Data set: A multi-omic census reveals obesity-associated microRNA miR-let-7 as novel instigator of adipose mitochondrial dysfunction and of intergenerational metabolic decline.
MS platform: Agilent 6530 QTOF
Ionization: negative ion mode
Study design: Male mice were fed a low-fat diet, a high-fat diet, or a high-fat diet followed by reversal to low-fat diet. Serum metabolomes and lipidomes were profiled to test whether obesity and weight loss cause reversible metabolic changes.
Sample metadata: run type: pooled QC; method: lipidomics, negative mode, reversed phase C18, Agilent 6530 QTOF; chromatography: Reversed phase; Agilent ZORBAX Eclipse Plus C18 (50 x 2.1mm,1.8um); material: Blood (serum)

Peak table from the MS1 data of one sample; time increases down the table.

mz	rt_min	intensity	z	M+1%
455.294	0.83	1.1e3	-	-
733.439	0.83	1.8e3	-	-
698.409	0.84	1.6e3	-	-
627.016	0.84	1.5e3	-	-
337.208	0.85	2.7e3	-	-
1246.185	0.85	1.8e3	-	-
1214.183	0.86	2.1e3	-	-
1226.219	0.86	1.4e3	-	-
1051.950	0.87	2.7e3	-	-
1198.186	0.87	1.5e3	-	-
1186.149	0.88	2.5e3	-	-
1212.196	0.88	1.2e3	-	-
1092.138	0.88	2.9e3	-	-
1116.142	0.88	1.7e3	-	-
570.336	0.89	2.4e3	-	-
335.147	0.90	1.7e3	-	-
545.014	0.91	2.2e3	-	-
645.385	0.91	1.8e3	-	-
821.518	0.91	1.2e3	-	-
381.232	0.92	3.0e3	-	-
425.258	0.92	2.2e3	-	-
689.405	0.92	1.7e3	-	-
627.018	0.92	1.5e3	-	-
710.322	0.92	1.4e3	-	-
621.000	0.92	1.2e3	-	-
551.030	0.92	1.1e3	-	-
291.007	0.92	3.1e3	-	-
689.175	0.92	2.9e3	-	-
197.963	0.92	1.8e3	-	-
469.282	0.92	1.6e3	-	-
146.977	0.92	1.4e3	-	-
627.011	0.92	1.3e3	-	-
528.295	0.92	1.3e3	-	-
116.972	0.93	3.1e3	-	-
276.992	0.93	2.9e3	-	-
335.034	0.93	2.5e3	-	-
509.288	0.93	1.8e3	-	-
538.997	0.93	1.5e3	-	-
397.226	0.93	1.5e3	-	-
132.867	0.93	1.4e3	-	-
359.180	0.93	1.3e3	-	-
376.099	0.93	1.2e3	-	-
325.196	0.94	3.3e3	-	-
609.358	0.94	3.1e3	1	39
601.350	0.94	2.0e3	-	-
417.036	0.94	1.5e3	-	-
365.034	0.94	1.3e3	-	-
329.018	0.94	1.2e3	-	-
447.227	0.94	1.1e3	-	-
388.253	0.95	3.2e3	-	-
341.112	0.95	2.9e3	-	-
469.029	0.95	2.8e3	-	-
496.293	0.95	1.5e3	-	-
777.490	0.95	1.5e3	1	63
233.026	0.95	1.5e3	-	-
159.978	0.95	1.4e3	-	-
300.013	0.95	1.2e3	-	-
449.004	0.95	1.2e3	-	-
636.321	0.95	1.2e3	-	-
482.159	0.95	1.2e3	-	-
423.141	0.95	1.1e3	-	-
447.047	0.95	1.1e3	-	-
480.294	0.95	1.1e3	-	-
295.224	0.96	2.8e3	-	-
753.188	0.96	2.7e3	1	26
101.001	0.96	2.5e3	-	-
401.131	0.96	1.9e3	-	-
674.408	0.96	1.6e3	-	-
571.324	0.96	1.4e3	-	-
524.314	0.96	1.2e3	-	-
474.268	0.96	1.1e3	-	-
283.032	0.97	2.5e3	-	-
653.300	0.97	2.4e3	-	-
209.004	0.97	2.0e3	-	-
203.031	0.97	1.7e3	-	-
340.125	0.97	1.7e3	-	-
180.973	0.97	1.2e3	-	-
1071.656	0.97	1.1e3	-	-
172.031	0.97	2.7e3	-	-
150.999	0.97	2.5e3	-	-
217.121	0.97	2.1e3	-	-
499.270	0.97	1.7e3	-	-
824.354	0.97	1.5e3	-	-
231.051	0.97	1.4e3	-	-
900.340	0.97	1.3e3	-	-
337.216	0.97	1.2e3	-	-
233.112	0.97	1.1e3	-	-
336.182	0.98	2.8e3	-	-
630.386	0.98	2.7e3	-	-
181.008	0.98	2.1e3	-	-
450.262	0.98	2.0e3	-	-
506.275	0.98	1.8e3	-	-
495.297	0.98	1.4e3	-	-
643.380	0.98	1.3e3	-	-
195.993	0.98	1.2e3	-	-
478.990	0.98	1.1e3	-	-
279.232	0.99	2.3e3	-	-
818.338	0.99	2.2e3	1	38
233.023	0.99	1.5e3	-	-
842.341	0.99	1.2e3	-	-
